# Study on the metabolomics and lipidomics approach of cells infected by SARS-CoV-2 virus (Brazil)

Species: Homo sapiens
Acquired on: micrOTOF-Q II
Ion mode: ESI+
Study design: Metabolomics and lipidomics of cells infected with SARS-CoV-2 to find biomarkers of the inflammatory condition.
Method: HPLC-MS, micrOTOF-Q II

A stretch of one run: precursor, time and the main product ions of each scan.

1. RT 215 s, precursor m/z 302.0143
101.991:24 102.091:100 115.964:26 241.052:9 281.713:9

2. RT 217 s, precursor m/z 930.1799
229.925:15 292.833:13 293.158:27 294.098:20 295.094:79 347.025:25 348.055:28 595.234:8 638.099:23 639.070:33 640.119:100 640.526:8 640.659:14 641.117:36 643.948:14 656.650:9 794.414:14 837.139:25

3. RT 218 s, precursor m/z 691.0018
113.091:33 287.058:21 339.124:22 346.009:48 347.010:27 347.108:31 348.008:26 368.996:22 560.051:33 571.015:29 573.989:21 582.071:20 586.030:35 603.042:24 647.029:100 648.023:50 649.009:30 691.011:54

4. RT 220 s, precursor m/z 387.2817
95.084:18 97.065:17 101.056:21 109.065:48 121.120:19 123.097:13 143.126:18 144.030:13 253.201:18 271.200:23 285.049:14 315.851:16 342.011:16 349.880:12 354.201:15 355.032:19 369.279:11 387.279:100

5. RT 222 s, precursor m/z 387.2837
95.079:14 97.059:47 98.062:16 105.095:47 109.062:100 117.062:47 119.081:44 134.899:66 271.187:81 291.162:11 302.063:44 303.012:64 347.043:79 351.022:49 385.114:22

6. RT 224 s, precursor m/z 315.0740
110.068:4 157.165:1 157.817:2 195.080:4 211.061:5 257.127:4 289.047:4 315.076:100

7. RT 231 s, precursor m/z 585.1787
132.070:19 160.056:5 268.069:4 292.934:2 293.096:100 294.097:18 295.087:5 296.102:3 383.951:4 434.674:9 545.577:4

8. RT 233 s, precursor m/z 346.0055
95.056:11 96.954:13 97.072:50 111.091:13 112.096:83 113.097:16 114.929:16 117.013:10 127.004:10 130.969:9 131.961:8 133.986:11 156.091:9 258.035:36 259.039:18 285.042:8 302.022:100 303.014:25

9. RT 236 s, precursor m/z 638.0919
114.051:7 132.062:10 161.052:2 272.137:3 293.094:100 294.108:15 347.014:7

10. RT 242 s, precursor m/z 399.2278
113.075:8 119.101:3 301.817:3 374.912:2 382.202:4 383.228:6 392.807:8 399.232:100

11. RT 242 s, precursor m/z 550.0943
112.092:21 118.056:24 144.042:10 146.057:25 285.088:17 302.042:6 346.002:77 347.011:100 364.264:10 394.994:15

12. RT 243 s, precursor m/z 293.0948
86.052:2 101.041:6 102.051:22 103.058:6 114.056:48 115.057:8 115.960:2 132.063:100 133.068:7 160.059:64 161.071:5 202.821:3 247.085:3 277.977:2 293.098:42
